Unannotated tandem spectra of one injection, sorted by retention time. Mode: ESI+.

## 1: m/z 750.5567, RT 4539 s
361.2285, 0.21
364.3561, 0.26
365.3018, 0.12
366.3198, 0.10
385.3812, 0.10
390.2744, 1.00
609.6537, 0.54
652.6517, 0.15
665.3990, 0.10
690.7841, 0.10
692.4912, 0.15
707.5729, 0.14
732.6781, 0.48
733.6552, 0.14

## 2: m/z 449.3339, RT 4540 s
142.1288, 0.17
290.3278, 0.14
291.2638, 0.33
307.8857, 0.13
309.1685, 0.14
361.0669, 0.10
364.9065, 0.12
389.4174, 0.19
391.2256, 0.23
393.2347, 0.15
407.2365, 0.10
413.3952, 0.14
431.4434, 1.00
432.3530, 0.27

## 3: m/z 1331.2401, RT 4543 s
533.3750, 0.65
545.8610, 0.27
625.6277, 0.28
665.7490, 0.52
916.0970, 0.72
939.9039, 0.72
982.1309, 0.22
1149.7970, 0.43
1246.4282, 0.48
1262.8956, 0.41
1276.8960, 0.24
1288.4226, 1.00
1296.1631, 0.22
1312.6432, 0.44

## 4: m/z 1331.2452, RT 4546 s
409.4373, 0.04
477.6735, 0.04
671.6736, 0.04
716.4362, 0.04
751.9161, 0.05
755.6487, 0.05
852.1868, 0.04
1023.9952, 0.04
1056.0554, 0.05
1095.2385, 0.04
1272.5577, 0.04
1314.5920, 0.06
1315.3915, 0.25
1316.3800, 1.00

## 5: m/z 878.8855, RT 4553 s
549.5898, 0.27
577.6378, 1.00
599.7894, 0.23
604.5798, 0.23
708.5375, 0.23
793.7251, 0.27
815.5598, 0.30
818.6700, 0.43
819.4812, 0.38
836.2069, 0.25
840.0009, 0.31
847.1429, 0.63
860.6376, 0.54
861.4236, 0.40

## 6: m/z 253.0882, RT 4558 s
109.1108, 0.08
123.0404, 0.08
141.0650, 0.07
151.0303, 0.10
175.0999, 0.06
177.0818, 0.10
179.1594, 0.26
193.0245, 0.41
195.0799, 0.25
197.1072, 0.08
207.2029, 0.18
211.0677, 1.00
217.2456, 0.16
235.1457, 0.99

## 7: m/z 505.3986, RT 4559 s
255.1925, 0.11
283.0034, 0.11
345.2589, 0.09
407.3946, 0.09
445.3099, 0.33
447.2620, 0.18
448.0577, 0.08
461.5208, 0.10
469.3431, 0.14
478.3482, 0.17
487.3396, 1.00
488.3448, 0.42
496.1571, 0.12
497.0038, 0.09

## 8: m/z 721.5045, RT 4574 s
184.1567, 0.29
325.1685, 0.22
431.0864, 0.17
529.5191, 0.16
535.3864, 0.18
560.4075, 0.18
580.6310, 0.64
652.2483, 0.15
661.4417, 0.44
663.5677, 0.20
665.5658, 0.19
692.5747, 0.20
703.6615, 1.00
704.7140, 0.52

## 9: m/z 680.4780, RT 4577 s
187.1579, 0.06
452.1220, 0.05
534.3809, 0.07
537.3137, 0.05
556.6404, 0.05
595.4468, 0.05
621.6301, 0.12
622.6470, 0.16
623.4307, 0.05
624.6182, 0.35
634.3885, 0.05
662.5032, 1.00
663.6166, 0.67
672.0229, 0.05

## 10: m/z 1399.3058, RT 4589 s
492.6750, 0.07
519.4060, 0.07
546.6304, 0.10
549.6593, 0.09
751.8085, 0.07
955.0651, 0.14
1023.2593, 0.11
1233.5056, 0.13
1312.7477, 0.07
1338.4019, 0.07
1342.7449, 0.11
1353.2744, 0.08
1356.7589, 0.10
1383.3564, 1.00

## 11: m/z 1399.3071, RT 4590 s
466.5270, 0.22
477.4713, 0.10
930.8220, 0.44
934.9807, 0.10
939.5757, 0.28
1065.5909, 0.19
1146.9747, 0.08
1330.7700, 0.51
1339.9561, 0.31
1341.5928, 0.13
1357.5908, 1.00
1369.5068, 0.15
1381.4177, 0.68
1382.2527, 0.58

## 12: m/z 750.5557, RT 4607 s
361.3648, 0.22
364.3819, 0.55
365.3040, 0.31
366.2391, 0.19
390.3351, 0.93
609.5989, 1.00
672.6060, 0.10
690.6479, 0.16
691.6567, 0.11
705.5347, 0.10
707.6256, 0.13
715.5989, 0.09
731.7928, 0.21
732.6760, 0.38

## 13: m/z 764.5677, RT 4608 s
91.0544, 0.04
93.0695, 0.03
95.0856, 0.05
102.1275, 0.23
109.1008, 0.03
117.0695, 0.04
119.0853, 0.03
131.0848, 0.03
184.0727, 1.00
185.0761, 0.22
186.0770, 0.09
239.2381, 0.03
313.2713, 0.05
623.5011, 0.33

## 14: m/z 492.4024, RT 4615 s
365.3010, 0.02
432.4232, 0.06
447.3695, 1.00
474.4628, 0.15
475.4233, 0.06
483.8415, 0.03

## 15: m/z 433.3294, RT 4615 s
98.9840, 1.00
208.9526, 0.20
210.9496, 0.26
212.9460, 0.03
320.9183, 0.04
322.9156, 0.03

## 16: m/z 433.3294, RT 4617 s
141.1700, 0.02
208.9465, 0.06
210.9995, 0.08
275.1972, 0.04
289.2383, 0.02
318.9119, 0.11
320.9586, 1.00
322.0085, 0.04
322.9315, 0.72
345.2192, 0.03
373.3218, 0.02
415.3389, 0.12
416.3484, 0.06
433.3352, 0.18

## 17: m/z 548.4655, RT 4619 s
264.2267, 0.64
305.2654, 0.08
341.3909, 0.06
418.2914, 0.05
436.4082, 0.05
461.2754, 0.06
475.4285, 0.29
488.4983, 0.13
489.3607, 0.08
513.3718, 0.05
518.5375, 0.06
530.5120, 1.00
531.5596, 0.35
539.9731, 0.36

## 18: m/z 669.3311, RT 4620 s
283.2359, 0.20
295.2479, 0.41
311.2815, 1.00
312.3084, 0.41
389.3687, 0.19
539.4919, 0.22
584.4510, 0.26
608.9518, 0.25
611.2689, 0.73
641.6702, 0.22
650.6844, 0.59
651.4914, 0.85
652.4136, 0.69
653.2185, 0.23

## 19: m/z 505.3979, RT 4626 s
364.4107, 0.07
403.2692, 0.07
411.1685, 0.06
415.3259, 0.06
429.4380, 0.08
447.3112, 0.19
448.1640, 0.06
463.3866, 0.06
469.4052, 0.14
478.2477, 0.20
487.5202, 0.82
488.4953, 0.33
497.1313, 0.12
505.3938, 1.00

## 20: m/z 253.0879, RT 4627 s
123.0216, 0.11
124.9947, 0.09
154.1135, 0.07
157.1262, 0.10
170.0254, 0.10
193.1563, 0.50
194.0636, 0.12
195.0496, 0.35
196.2166, 0.07
207.1012, 0.24
210.9677, 0.95
217.1545, 0.12
225.1391, 0.20
235.2141, 1.00

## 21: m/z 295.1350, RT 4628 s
137.0526, 0.08
139.0349, 0.05
179.1215, 0.07
181.0163, 0.07
207.1353, 0.06
223.1242, 0.05
235.1006, 0.19
237.1155, 0.18
239.1456, 0.07
249.2233, 0.06
253.0703, 0.08
259.1616, 0.10
277.1073, 1.00
278.1362, 0.07

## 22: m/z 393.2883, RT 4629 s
114.1233, 0.14
257.1043, 0.16
263.0753, 0.24
267.1798, 0.15
279.0759, 0.16
280.1448, 0.18
281.1692, 0.54
333.1851, 1.00
335.1597, 0.56
347.3656, 0.38
348.2857, 0.41
349.2588, 0.20
351.1375, 0.22
375.3890, 0.93

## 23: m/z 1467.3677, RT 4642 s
515.6814, 0.20
563.5758, 0.16
639.7684, 0.16
786.5223, 0.18
871.6707, 0.24
973.1010, 0.22
1201.2072, 0.18
1236.2870, 0.19
1283.3151, 0.18
1291.4100, 0.18
1300.3972, 0.22
1313.2196, 0.21
1354.4209, 0.20
1451.5713, 1.00

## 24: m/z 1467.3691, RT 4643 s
411.6919, 0.38
571.7606, 0.30
575.4943, 0.32
734.7644, 1.00
893.5317, 0.61
1083.9325, 0.59
1296.2775, 0.30
1353.5134, 0.28
1378.5828, 0.39
1382.7600, 0.32
1415.4189, 0.68
1422.5060, 0.66
1449.5808, 0.84
1450.3956, 0.44

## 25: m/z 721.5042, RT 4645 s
184.1613, 0.21
185.1055, 0.06
533.4301, 0.07
575.4637, 0.06
577.8259, 0.06
580.6600, 0.20
658.4108, 0.07
661.4359, 0.17
675.5577, 0.07
685.7349, 0.08
703.3502, 0.24
704.3339, 0.10
704.9463, 0.07
721.5034, 1.00

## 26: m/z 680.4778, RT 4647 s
425.2577, 0.07
495.1090, 0.07
550.5078, 0.08
568.5811, 0.06
595.7372, 0.08
606.4541, 0.15
608.4374, 0.10
620.4654, 0.11
622.4276, 0.17
624.3264, 0.58
643.0646, 0.10
644.8866, 0.13
662.5986, 1.00
663.5642, 0.57

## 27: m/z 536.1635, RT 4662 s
149.0445, 0.55
167.0549, 0.13
221.0845, 0.09
223.0631, 0.06
225.0415, 0.03
239.0940, 0.05
281.0505, 0.61
299.0609, 1.00
326.9634, 0.04
341.0165, 0.10
344.9753, 0.17
359.0274, 0.14
415.0353, 0.39
417.8574, 0.04

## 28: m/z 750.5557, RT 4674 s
361.2484, 0.22
364.3813, 0.62
365.3731, 0.34
366.3206, 0.17
386.3443, 0.25
387.3720, 0.13
390.2879, 1.00
609.6697, 0.88
665.1635, 0.15
690.6479, 0.19
705.5736, 0.18
707.6218, 0.33
732.7019, 0.63
733.4193, 0.13

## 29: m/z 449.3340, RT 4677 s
141.1312, 0.14
195.1562, 0.14
283.2685, 0.19
290.2106, 0.38
291.2260, 0.52
308.2201, 0.16
347.0983, 0.15
363.9692, 0.13
365.0446, 0.16
389.1286, 0.26
392.1069, 0.12
414.3187, 0.18
431.3230, 1.00
432.3334, 0.28

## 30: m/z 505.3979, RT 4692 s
259.2396, 0.07
369.2489, 0.07
417.3015, 0.23
428.3303, 0.07
431.3318, 0.11
445.4391, 0.17
447.2166, 0.20
459.4491, 0.11
460.2205, 0.08
470.4810, 0.07
478.1397, 0.17
487.4207, 1.00
488.3870, 0.18
496.9393, 0.12

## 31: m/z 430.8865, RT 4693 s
208.8621, 0.10
210.9413, 0.04
311.3412, 0.06
318.8897, 0.50
320.8646, 1.00
412.3540, 0.04
413.2877, 0.04

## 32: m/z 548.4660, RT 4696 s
264.2799, 0.53
305.1227, 0.12
306.1067, 0.10
341.3715, 0.13
418.3475, 0.08
436.2800, 0.11
475.4579, 0.42
488.3313, 0.22
489.2962, 0.07
518.5863, 0.09
530.5403, 1.00
531.5394, 0.52
539.8546, 0.21
540.5166, 0.19

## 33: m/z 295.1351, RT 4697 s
123.1480, 0.10
165.1428, 0.06
177.2112, 0.07
179.1149, 0.10
195.1658, 0.08
207.0457, 0.08
221.1723, 0.07
235.2910, 0.10
237.0215, 0.14
249.2035, 0.11
259.2765, 0.11
267.2757, 0.06
277.1646, 1.00
278.2855, 0.14

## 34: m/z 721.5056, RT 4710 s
123.0799, 0.07
154.8522, 0.06
184.0728, 1.00
185.0767, 0.10
292.7752, 0.07
309.2978, 0.06
317.6931, 0.06
333.9296, 0.07
407.4290, 0.06
472.5202, 0.07
554.8237, 0.07
554.9736, 0.08

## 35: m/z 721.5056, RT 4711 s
184.0051, 0.19
308.9708, 0.14
365.2407, 0.17
409.3148, 0.22
535.3517, 0.18
551.2881, 0.20
580.5684, 0.42
633.5752, 0.16
636.2136, 0.36
661.5054, 0.85
663.4946, 0.24
685.5619, 0.26
703.2843, 1.00
704.3246, 0.51

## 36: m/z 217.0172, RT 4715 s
114.0308, 0.10
117.1313, 0.06
144.0786, 0.15
155.0495, 0.48
156.1177, 0.05
157.1314, 1.00
158.1802, 0.10
158.9251, 0.03
161.0100, 0.10
170.9979, 0.11
174.0377, 0.05
175.1026, 0.27
199.1299, 0.97

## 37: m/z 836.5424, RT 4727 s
184.0467, 0.04
373.2802, 0.04
508.4511, 0.03
530.4039, 0.03
552.4089, 0.10
651.5922, 1.00
695.6544, 0.04
713.5494, 0.03
738.7212, 0.05
749.5391, 0.06
773.1415, 0.03
777.7034, 0.12
794.0062, 0.05
818.8599, 0.06

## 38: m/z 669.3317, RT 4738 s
283.2839, 0.57
311.3202, 1.00
481.5587, 0.16
535.3916, 0.17
536.2709, 0.18
584.0391, 0.31
595.4022, 0.18
607.4496, 0.14
609.1904, 0.28
610.9351, 0.36
626.2695, 0.18
650.4252, 0.18
651.5914, 0.48
652.4103, 0.96

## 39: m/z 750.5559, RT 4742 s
361.3016, 0.21
364.3425, 0.34
365.2924, 0.30
386.3596, 0.14
387.3428, 0.14
390.3523, 1.00
609.5013, 0.91
652.5319, 0.19
665.2823, 0.11
692.0884, 0.11
692.8450, 0.10
707.6304, 0.62
732.6598, 0.78
733.5637, 0.22

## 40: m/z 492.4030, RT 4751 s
270.1625, 0.03
320.0919, 0.02
356.1923, 0.02
398.2127, 0.03
407.1445, 0.04
431.7749, 0.05
432.5201, 0.07
434.3479, 0.05
447.3210, 1.00
448.0061, 0.06
456.8988, 0.03
474.3727, 0.20
475.4279, 0.10

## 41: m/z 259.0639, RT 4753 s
90.0298, 0.20
151.1157, 0.15
156.8844, 0.11
166.8922, 0.13
175.1112, 0.19
198.0919, 0.10
199.1671, 0.34
213.1104, 0.30
215.1313, 0.32
216.9928, 0.45
240.2679, 0.37
241.1537, 1.00
242.0585, 0.19
243.1223, 0.13

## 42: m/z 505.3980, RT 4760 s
255.1572, 0.14
297.2218, 0.10
345.7872, 0.09
351.2739, 0.08
417.3323, 0.12
420.4644, 0.18
423.2499, 0.12
431.3523, 0.09
445.2993, 0.45
447.1723, 0.17
461.1835, 0.13
469.4099, 0.15
487.4547, 1.00
488.4609, 0.25

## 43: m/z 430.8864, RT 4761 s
208.9540, 0.08
211.0028, 0.05
311.3240, 0.05
318.9132, 0.48
320.9161, 1.00
343.0664, 0.02
412.4066, 0.03
413.3902, 0.04

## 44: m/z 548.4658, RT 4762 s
264.3206, 0.52
305.2235, 0.16
341.2916, 0.18
417.2201, 0.08
460.4571, 0.09
474.3864, 0.09
475.5415, 0.38
488.3823, 0.12
489.3662, 0.15
490.4679, 0.15
530.5927, 1.00
531.5779, 0.46
539.8619, 0.34
540.4676, 0.15

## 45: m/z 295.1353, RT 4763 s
149.0246, 0.04
169.0760, 0.06
179.0382, 0.04
181.2206, 0.04
193.1907, 0.04
207.0445, 0.08
209.2217, 0.04
235.1626, 0.16
237.2102, 0.08
239.1060, 0.03
249.2729, 0.10
259.2660, 0.08
277.2165, 1.00
278.1880, 0.15

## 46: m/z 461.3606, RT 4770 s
141.1143, 0.39
255.2303, 0.26
289.1557, 0.56
307.1662, 0.37
321.2104, 0.43
373.3435, 0.30
376.1353, 0.39
387.1750, 0.27
400.7437, 0.31
402.9550, 0.26
404.2984, 0.31
417.2930, 0.27
443.2618, 1.00
444.1291, 0.31

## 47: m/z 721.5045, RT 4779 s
184.0662, 0.39
533.3707, 0.22
552.3933, 0.21
580.7202, 1.00
595.4846, 0.21
623.6046, 0.32
633.4042, 0.34
636.2588, 0.39
647.3442, 0.35
661.6201, 0.67
663.3500, 0.23
703.4139, 0.64
704.3003, 0.84
712.6792, 0.23

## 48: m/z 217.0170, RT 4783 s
129.0505, 0.05
147.1153, 0.13
155.1508, 0.29
157.1373, 1.00
158.0255, 0.05
159.1111, 0.07
173.0548, 0.29
175.1177, 0.06
179.1045, 0.05
180.9619, 0.07
183.1716, 0.03
199.1885, 0.51

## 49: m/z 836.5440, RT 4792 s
184.0425, 0.03
373.3546, 0.04
487.4360, 0.05
508.4676, 0.05
530.4160, 0.04
552.2643, 0.07
651.5898, 1.00
652.6495, 0.07
691.6549, 0.05
695.7614, 0.06
749.5173, 0.10
751.3545, 0.03
777.6001, 0.10
818.3713, 0.06

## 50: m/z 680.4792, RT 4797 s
377.4033, 0.25
400.1004, 0.26
425.0758, 0.17
536.5392, 0.16
537.4550, 0.19
595.2900, 0.20
620.5500, 0.16
622.1645, 0.26
624.4562, 1.00
636.3563, 0.20
644.0478, 0.19
661.9919, 0.44
662.6970, 0.88
663.5419, 0.67

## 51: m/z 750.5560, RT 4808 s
361.3726, 0.19
364.3044, 0.53
365.3095, 0.35
366.2629, 0.16
390.2998, 1.00
609.5063, 0.79
651.5551, 0.14
652.6437, 0.11
689.5269, 0.12
690.6444, 0.18
707.6143, 0.37
731.6761, 0.19
732.5891, 0.65
733.5449, 0.16

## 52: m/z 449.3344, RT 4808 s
95.0848, 0.52
109.0999, 0.58
149.0228, 1.00
182.7922, 0.47
196.8262, 0.42
254.9554, 0.41
334.1536, 0.49
371.2932, 0.37
426.1032, 0.43
431.3574, 0.46

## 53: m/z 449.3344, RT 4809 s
290.1331, 0.19
291.2596, 0.24
304.1159, 0.14
335.2561, 0.13
361.2007, 0.11
363.2684, 0.14
364.0266, 0.12
389.3891, 0.43
391.2583, 0.26
403.4324, 0.11
407.2311, 0.15
413.3945, 0.20
431.4301, 1.00
432.2799, 0.37

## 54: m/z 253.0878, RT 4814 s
97.0370, 0.07
119.0866, 0.13
123.1648, 0.08
127.0286, 0.09
181.1506, 0.15
193.0992, 0.41
195.1171, 0.38
197.1041, 0.11
207.1132, 0.11
211.0933, 0.60
217.1747, 0.32
225.0382, 0.07
235.1163, 1.00
236.2946, 0.12

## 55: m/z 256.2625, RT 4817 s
109.0541, 0.18
129.8942, 0.11
181.0943, 0.14
183.0729, 0.09
192.0926, 0.09
196.1390, 0.16
198.1772, 0.17
210.1959, 0.26
211.0984, 0.08
214.1434, 0.26
220.1457, 0.08
221.1258, 0.09
238.2071, 1.00
239.1178, 0.48

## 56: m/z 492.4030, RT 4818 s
270.1513, 0.05
335.2584, 0.03
386.1696, 0.03
407.1595, 0.07
409.8574, 0.03
432.3956, 0.05
434.3358, 0.06
447.3289, 1.00
456.3362, 0.03
457.4537, 0.04
474.3878, 0.27
475.3615, 0.08
483.6774, 0.04
492.4016, 0.49

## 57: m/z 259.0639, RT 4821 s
123.0895, 0.07
156.9370, 0.42
181.1011, 0.14
198.2106, 0.08
199.1322, 0.11
201.2044, 0.13
206.1014, 0.11
213.1548, 0.31
215.1731, 0.08
217.1258, 0.33
227.2517, 0.12
231.0658, 0.07
241.1209, 1.00
242.2057, 0.16

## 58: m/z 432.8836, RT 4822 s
208.9414, 0.09
210.9709, 0.09
318.9484, 0.15
320.8864, 1.00
322.8715, 0.68
414.3278, 0.04
415.3445, 0.08
416.3373, 0.03

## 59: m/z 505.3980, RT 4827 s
357.3371, 0.08
411.3871, 0.07
417.3770, 0.11
419.3849, 0.10
420.2154, 0.09
423.3103, 0.10
445.3261, 0.28
447.3534, 0.14
459.4057, 0.08
469.4781, 0.10
478.1533, 0.13
487.4295, 1.00
488.3729, 0.30
496.7625, 0.13

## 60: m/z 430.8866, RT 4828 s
208.9666, 0.12
210.7900, 0.05
311.3742, 0.04
318.8664, 0.56
320.2027, 0.02
320.8477, 1.00
343.0173, 0.03
412.1844, 0.02
413.1776, 0.05

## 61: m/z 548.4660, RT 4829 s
264.2468, 0.31
305.2550, 0.17
306.2286, 0.16
341.3458, 0.11
463.2249, 0.10
471.3706, 0.10
475.4599, 0.51
488.5313, 0.25
490.1335, 0.11
491.1310, 0.10
518.7181, 0.10
530.4896, 1.00
531.3981, 0.57
539.9980, 0.30

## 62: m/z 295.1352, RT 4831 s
123.0521, 0.08
137.0452, 0.07
179.1664, 0.06
181.0640, 0.13
207.0664, 0.13
235.1031, 0.14
237.1393, 0.22
239.1159, 0.06
249.1818, 0.14
259.1768, 0.10
263.2401, 0.11
267.1499, 0.05
277.1451, 1.00
278.2439, 0.12

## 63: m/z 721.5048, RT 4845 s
463.8469, 0.23
525.5588, 0.22
533.2211, 0.27
580.4757, 0.35
594.4066, 0.27
623.6652, 0.22
633.4394, 0.24
660.6014, 0.23
661.6088, 0.43
663.4341, 0.37
678.4524, 0.21
702.9460, 0.29
703.6852, 1.00
704.6395, 0.29

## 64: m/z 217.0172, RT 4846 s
112.8861, 0.06
123.0006, 0.09
155.1197, 0.23
157.1186, 1.00
157.9653, 0.09
161.0153, 0.10
171.1919, 0.16
173.1713, 0.37
174.0680, 0.03
174.9533, 0.06
181.2165, 0.04
185.0868, 0.02
199.1134, 0.88
199.9966, 0.17

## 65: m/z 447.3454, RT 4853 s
85.0913, 0.14
99.0379, 0.09
141.0435, 0.59
149.0422, 0.05
197.0570, 0.02
287.8719, 0.03
289.1084, 1.00
307.2103, 0.27
389.3336, 0.03
429.3871, 0.08
430.3878, 0.03
431.2141, 0.03

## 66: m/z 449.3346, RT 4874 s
106.8622, 0.59
110.9067, 0.46
149.0225, 1.00
150.0274, 0.79
175.9722, 0.57
272.7696, 0.62
303.2309, 0.49
338.9142, 0.62
348.1980, 0.50
373.8681, 0.53
385.1699, 0.55

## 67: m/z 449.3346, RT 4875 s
141.1031, 0.19
142.1716, 0.14
290.2399, 0.26
291.2187, 0.25
308.1812, 0.26
347.3490, 0.12
361.3033, 0.33
365.1797, 0.15
389.3553, 0.30
391.2874, 0.32
413.3470, 0.13
421.3286, 0.12
431.4185, 1.00
433.2529, 0.16

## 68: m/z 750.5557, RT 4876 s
361.3442, 0.30
364.2932, 0.38
365.2447, 0.20
366.2107, 0.25
386.3050, 0.20
387.3285, 0.17
390.3182, 0.58
609.6050, 1.00
652.7279, 0.14
690.5216, 0.13
707.6539, 0.55
731.8068, 0.21
732.5486, 0.46
741.4786, 0.12

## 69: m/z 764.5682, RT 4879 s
184.0724, 0.04
579.6799, 0.03
623.5498, 1.00
624.3021, 0.02
679.4441, 0.03
705.9214, 0.03
707.0264, 0.04
746.7124, 0.03
747.6675, 0.02

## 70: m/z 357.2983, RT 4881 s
137.0679, 0.34
181.0963, 0.80
198.1156, 0.39
213.2695, 0.44
245.2416, 0.68
250.8232, 0.39
255.0218, 0.51
269.1137, 0.89
272.1594, 0.54
283.3392, 1.00
297.2141, 0.33
299.0654, 0.48
339.2502, 0.69
340.2326, 0.55

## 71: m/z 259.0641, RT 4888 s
90.1003, 1.00
156.1252, 0.22
159.1228, 0.21
162.1793, 0.23
163.1941, 0.47
165.1543, 0.26
175.1134, 0.22
189.1791, 0.26
199.0216, 0.19
213.1403, 0.96
217.0347, 0.50
230.2867, 0.20
241.1094, 0.86
242.1358, 0.81

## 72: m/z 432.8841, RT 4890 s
208.9269, 0.07
210.9521, 0.11
318.9153, 0.09
320.8889, 1.00
322.9143, 0.71
345.1833, 0.02
348.0969, 0.02
373.3687, 0.03
374.3755, 0.03
415.4189, 0.09

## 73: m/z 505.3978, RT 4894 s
343.3060, 0.09
387.2560, 0.08
391.0363, 0.08
417.3706, 0.10
421.1880, 0.14
445.3137, 0.47
447.2101, 0.20
461.4211, 0.11
463.4811, 0.08
469.3083, 0.12
470.4063, 0.12
473.1869, 0.08
487.3717, 1.00
488.1800, 0.21

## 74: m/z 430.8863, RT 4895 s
208.8921, 0.10
210.8817, 0.06
311.2970, 0.07
318.8892, 0.50
320.9152, 1.00
343.0566, 0.03
373.2490, 0.02
412.4103, 0.02
413.2974, 0.02

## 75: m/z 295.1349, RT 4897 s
119.1233, 0.05
137.0961, 0.07
149.0659, 0.09
151.1096, 0.09
207.0626, 0.09
221.2479, 0.07
235.2034, 0.17
237.1577, 0.09
249.2047, 0.11
253.2026, 0.13
259.2398, 0.10
267.1936, 0.09
277.1346, 1.00
278.2612, 0.13

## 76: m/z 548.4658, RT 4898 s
264.3059, 0.41
305.1352, 0.14
306.0657, 0.09
341.3621, 0.17
417.3004, 0.09
463.0595, 0.12
475.5317, 0.34
489.3909, 0.12
490.3965, 0.18
513.1300, 0.09
530.4677, 1.00
531.4863, 0.79
532.2081, 0.09
540.0974, 0.28

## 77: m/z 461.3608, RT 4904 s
99.0765, 0.18
141.1320, 0.27
255.2222, 0.35
289.2290, 0.27
303.2605, 0.35
376.0938, 0.38
383.6555, 0.18
387.4682, 0.32
401.4400, 0.19
403.2859, 0.43
405.3850, 0.22
419.3720, 0.22
443.3313, 1.00
444.3270, 0.53

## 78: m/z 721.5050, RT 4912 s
575.4410, 0.48
580.5936, 0.62
623.5365, 0.59
633.5754, 0.35
636.3192, 0.85
660.4916, 0.39
661.4592, 1.00
663.4586, 0.73
677.6499, 0.42
679.2705, 0.34
691.2354, 0.35
702.9806, 0.34
703.5992, 0.77
704.3856, 0.56

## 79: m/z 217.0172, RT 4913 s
83.0973, 0.05
129.0303, 0.09
143.0558, 0.16
147.0215, 0.05
155.1005, 0.41
157.1043, 0.68
160.1726, 0.04
173.0039, 0.18
175.1717, 0.11
181.9365, 0.11
189.1610, 0.30
198.1539, 0.10
199.1800, 1.00
200.2167, 0.05

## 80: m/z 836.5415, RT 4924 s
341.3845, 0.07
415.1898, 0.06
552.3228, 0.28
553.4027, 0.07
651.6136, 1.00
653.1578, 0.07
738.5706, 0.10
747.6096, 0.07
749.7751, 0.08
751.8728, 0.07
762.6838, 0.07
777.7264, 0.21
793.7079, 0.07
818.5933, 0.18

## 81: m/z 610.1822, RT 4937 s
149.0444, 0.44
167.0553, 0.14
221.0839, 0.52
225.0417, 0.07
239.0948, 0.27
281.0506, 0.28
283.2627, 0.32
285.0090, 1.00
299.0610, 0.50
311.2937, 0.08
344.9749, 0.13
355.0691, 0.90
400.9848, 0.26
418.9936, 0.16

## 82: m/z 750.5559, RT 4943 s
361.3173, 0.33
364.3215, 0.41
365.2072, 0.31
390.3182, 0.59
609.6328, 1.00
652.5972, 0.21
665.0511, 0.20
690.6328, 0.29
692.2753, 0.40
705.6130, 0.22
706.4968, 0.18
707.5408, 0.54
731.9269, 0.22
732.6740, 0.41

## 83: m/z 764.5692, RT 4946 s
184.0215, 0.04
579.5760, 0.03
623.5553, 1.00
679.2607, 0.03
704.4919, 0.04
705.8748, 0.05
706.8961, 0.05
746.7086, 0.05
747.6890, 0.05

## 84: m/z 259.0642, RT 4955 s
85.1083, 0.24
159.1887, 0.26
171.1391, 0.20
174.0853, 0.40
175.1429, 0.47
181.0579, 0.30
201.2581, 0.43
210.1783, 0.23
213.1589, 1.00
215.2080, 0.47
217.1237, 0.90
227.1311, 0.34
231.9925, 0.44
242.1679, 0.93

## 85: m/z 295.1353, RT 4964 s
137.1075, 0.06
149.0391, 0.06
179.1435, 0.08
207.1262, 0.17
221.0616, 0.08
235.1834, 0.12
237.0408, 0.26
239.1004, 0.08
249.1899, 0.06
253.2002, 0.11
259.1766, 0.14
267.2272, 0.06
277.1529, 1.00
278.1610, 0.09

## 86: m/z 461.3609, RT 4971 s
141.1309, 0.20
155.1583, 0.27
195.2014, 0.23
255.1171, 0.28
289.1875, 0.32
303.2603, 0.56
307.1687, 0.25
321.3241, 0.19
373.3607, 0.29
387.2994, 0.27
401.3799, 0.64
403.0652, 0.43
443.3302, 1.00
445.3662, 0.17

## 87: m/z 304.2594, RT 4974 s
108.0328, 0.25
168.9941, 0.13
207.0179, 0.11
216.1086, 0.11
217.0210, 0.25
218.9753, 0.49
234.1259, 0.12
244.2006, 0.14
262.0036, 0.18
276.3156, 0.23
286.2412, 1.00
287.0683, 0.91
288.0852, 0.16
302.1194, 0.16

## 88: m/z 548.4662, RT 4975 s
264.2421, 0.53
305.1699, 0.15
306.2420, 0.18
463.0459, 0.17
474.8140, 0.16
475.4846, 0.68
488.4270, 0.31
489.3215, 0.25
490.3446, 0.13
530.5336, 1.00
531.4335, 0.76
532.1310, 0.26
540.0615, 0.22
542.9331, 0.13

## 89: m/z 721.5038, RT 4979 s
184.2079, 0.40
403.4539, 0.34
461.3972, 0.39
533.7042, 0.63
559.3116, 0.35
589.3197, 0.42
633.4101, 0.46
636.1577, 0.93
658.4866, 0.36
661.3802, 1.00
663.2065, 0.36
702.8458, 0.34
703.6797, 0.90
704.5325, 0.33

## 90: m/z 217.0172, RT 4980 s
115.1171, 0.20
131.0784, 0.05
133.0867, 0.29
155.0060, 0.97
157.0003, 1.00
159.0608, 0.09
161.0465, 0.22
173.0809, 0.78
174.0655, 0.27
175.0089, 0.22
176.0686, 0.11
199.0885, 0.82

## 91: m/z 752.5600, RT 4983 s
361.3584, 0.21
364.3344, 0.33
389.2999, 0.31
392.3254, 1.00
611.6555, 0.09
654.6608, 0.13
678.1161, 0.05
689.3953, 0.05
692.7705, 0.23
693.7937, 0.12
708.6898, 0.05
709.6177, 0.30
734.6039, 0.34
735.6119, 0.23

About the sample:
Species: Mus musculus
Acquired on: LTQ Orbitrap Velos
Method: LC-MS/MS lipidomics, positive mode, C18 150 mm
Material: brain cortex
Treatment: mock (PBS)
Strain: C57BL/6J
Extract: MPLEx chloroform/methanol, lipid phase
Time: 4 days
Data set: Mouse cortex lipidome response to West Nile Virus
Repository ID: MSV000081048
